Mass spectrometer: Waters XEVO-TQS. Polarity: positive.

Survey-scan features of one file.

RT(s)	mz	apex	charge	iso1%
156	332.967	1.3e8	-	-
156	303.844	1.2e8	-	-
156	332.839	1.1e8	-	-
156	332.775	1.1e8	-	-
156	303.780	1.1e8	-	-
156	303.716	9.3e7	-	-
156	304.484	8.7e7	-	-
156	331.623	8.5e7	-	-
156	333.543	5.9e7	-	-
156	304.548	5.3e7	-	-
156	305.188	3.9e7	-	-
156	305.124	3.7e7	-	-
156	304.996	3.7e7	-	-
156	305.060	3.4e7	-	-
156	304.932	3.3e7	-	-
156	304.804	3.2e7	-	-
156	304.868	3.1e7	-	-
156	304.740	2.7e7	-	-
156	304.676	2.5e7	-	-
156	333.799	1.9e7	-	-
156	333.991	1.8e7	-	-
156	334.183	1.8e7	-	-
156	333.927	1.7e7	-	-
156	334.119	1.7e7	-	-
156	333.863	1.4e7	-	-
156	334.439	1.3e7	-	-
159	334.247	1.8e7	-	-
172	136.151	9.6e7	-	-
172	135.767	9.3e7	-	-
172	136.023	9.3e7	-	-
172	135.895	9.2e7	-	-
172	136.215	8.0e7	-	-
172	135.639	7.8e7	-	-
172	136.279	6.0e7	-	-
172	135.575	5.6e7	-	-
172	136.343	3.5e7	-	-
172	136.407	1.4e7	-	-
172	136.919	9.3e6	-	-
172	136.983	9.1e6	-	-
172	137.047	8.3e6	-	-
172	267.937	8.3e6	-	-
172	268.065	7.9e6	-	-
175	135.959	9.0e7	-	-
175	135.831	8.9e7	-	-
175	136.087	8.7e7	-	-
175	135.703	7.4e7	-	-
175	135.511	3.1e7	-	-
175	182.043	1.6e7	-	-
175	182.107	1.5e7	-	-
175	182.363	1.2e7	-	-
175	181.723	1.1e7	-	-
178	422.126	7.9e6	-	-
182	421.870	8.6e6	-	-
185	344.936	2.7e7	-	-
185	345.640	8.2e6	-	-
185	345.576	8.1e6	-	-
188	421.998	1.0e7	-	-
188	345.960	8.9e6	-	-
188	464.753	8.7e6	-	-
201	179.034	1.9e7	-	-
201	178.970	1.8e7	-	-
201	178.842	1.8e7	-	-
201	178.650	1.8e7	-	-
201	178.714	1.7e7	-	-
201	178.586	1.5e7	-	-
201	181.018	1.5e7	-	-
201	180.762	1.3e7	-	-
201	179.226	1.3e7	-	-
201	139.607	1.3e7	-	-
201	181.082	1.3e7	-	-
201	180.954	1.2e7	-	-
201	180.634	1.2e7	-	-
201	180.698	1.1e7	-	-
201	180.570	9.8e6	-	-
201	161.945	7.9e6	-	-
204	118.229	1.3e8	-	-
204	118.165	1.3e8	-	-
204	118.101	1.3e8	-	-
204	118.037	1.3e8	-	-
204	117.973	1.3e8	-	-
204	117.909	1.3e8	-	-
204	140.055	2.0e7	-	-
204	139.991	1.8e7	-	-
204	139.927	1.8e7	-	-
204	139.863	1.7e7	-	-
204	139.671	1.6e7	-	-
204	140.119	1.4e7	-	-
204	140.183	1.4e7	-	-
207	117.845	1.3e8	-	-
207	117.717	1.3e8	-	-
207	117.653	1.3e8	-	-
207	117.781	1.3e8	-	-
207	118.293	1.3e8	-	-
207	117.589	1.3e8	-	-
207	118.357	1.2e8	-	-
207	118.421	4.7e7	-	-
207	117.525	3.3e7	-	-
207	119.126	2.5e7	-	-
207	119.190	2.2e7	-	-
207	118.934	2.2e7	-	-
